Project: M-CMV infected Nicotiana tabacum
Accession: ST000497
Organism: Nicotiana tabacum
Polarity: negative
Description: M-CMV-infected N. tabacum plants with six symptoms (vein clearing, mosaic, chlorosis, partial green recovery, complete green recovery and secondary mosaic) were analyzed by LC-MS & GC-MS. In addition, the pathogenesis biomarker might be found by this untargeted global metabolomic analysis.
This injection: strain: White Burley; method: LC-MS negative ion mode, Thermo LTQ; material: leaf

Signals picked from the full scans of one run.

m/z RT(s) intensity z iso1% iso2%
873.6 373 2.3e4 - - -
922.9 373 2.0e4 - - -
843.7 373 1.7e4 1 61 -
660.8 373 1.6e4 - - -
935.4 373 1.1e4 1 68 -
765.7 373 6.5e3 1 56 29
166.1 373 6.1e3 - - -
889.3 373 4.9e3 1 42 -
167.1 373 4.9e3 - - -
758.8 373 4.7e3 - - -
763.7 374 6.1e3 1 45 -
753.4 374 4.9e3 - - -
833.7 374 3.1e4 1 53 19
912.8 374 7.8e3 - - -
886.8 374 5.8e3 - - -
709.6 375 7.0e3 1 55 -
872.9 375 4.8e3 - - -
133.0 377 4.7e3 - - -
144.9 378 2.7e4 - - -
161.0 380 8.6e3 - - -
